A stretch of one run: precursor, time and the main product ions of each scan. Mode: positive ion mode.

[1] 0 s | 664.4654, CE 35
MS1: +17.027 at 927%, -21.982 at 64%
```text
89.060 0.285
133.086 0.228
165.091 0.144
168.038 0.134
277.216 0.276
495.269 0.126
496.271 0.346
552.331 0.192
647.438 0.166
664.468 1.000
```

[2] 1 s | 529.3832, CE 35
```text
87.044 0.427
133.086 1.000
290.835 0.419
318.289 0.408
349.865 0.433
494.262 0.447
495.821 0.474
518.652 0.409
```

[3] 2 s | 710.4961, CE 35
```text
89.060 1.000
141.944 0.363
177.113 0.511
247.059 0.377
327.963 0.373
551.854 0.362
570.479 0.401
590.719 0.587
600.266 0.372
672.502 0.366
```

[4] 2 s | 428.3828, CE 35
```text
75.948 0.628
76.102 0.592
89.060 0.738
103.039 1.000
155.867 0.551
185.847 0.567
333.036 0.562
```

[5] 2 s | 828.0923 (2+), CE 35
```text
169.287 0.136
173.453 0.217
173.462 1.000
377.054 0.156
442.770 0.144
1076.505 0.152
1391.361 0.143
1397.877 0.158
1477.315 0.175
1484.804 0.145
```

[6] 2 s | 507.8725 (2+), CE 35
```text
133.086 0.115
173.454 0.560
173.464 1.000
275.957 0.132
279.759 0.128
309.297 0.119
364.437 0.125
372.290 0.132
459.217 0.139
582.919 0.139
```

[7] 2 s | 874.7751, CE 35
```text
99.076 0.452
103.942 0.453
188.811 0.790
223.805 0.854
232.232 0.829
268.223 0.855
435.934 1.000
534.737 0.903
679.131 0.985
723.345 0.911
```

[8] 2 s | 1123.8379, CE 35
```text
140.053 0.651
211.006 0.784
253.857 0.918
298.190 0.849
363.427 1.000
```

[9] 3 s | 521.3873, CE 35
```text
89.060 1.000
133.086 0.979
164.921 0.784
191.833 0.610
306.109 0.622
432.052 0.649
```

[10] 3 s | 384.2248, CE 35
```text
103.039 0.692
117.091 1.000
123.867 0.272
127.920 0.270
130.167 0.278
242.954 0.319
297.104 0.296
368.152 0.364
375.254 0.320
```

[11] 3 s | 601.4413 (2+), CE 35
```text
133.086 0.262
173.460 1.000
177.113 0.102
199.125 0.098
416.258 0.126
417.263 0.113
427.814 0.092
749.957 0.097
1080.876 0.090
1200.070 0.095
```

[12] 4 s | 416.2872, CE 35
```text
73.028 0.803
89.060 1.000
133.086 0.841
167.141 0.774
204.986 0.772
256.163 0.810
369.297 0.805
381.661 0.818
```

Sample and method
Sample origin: Homo sapiens
Mass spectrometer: Obitrap ID-X Tribrid
Decomposition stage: Fresh
Clinical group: deceased body donor
Method: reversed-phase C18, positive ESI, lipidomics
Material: tibial bone
Time: 2-10 days (fresh, pre-placement)
Title: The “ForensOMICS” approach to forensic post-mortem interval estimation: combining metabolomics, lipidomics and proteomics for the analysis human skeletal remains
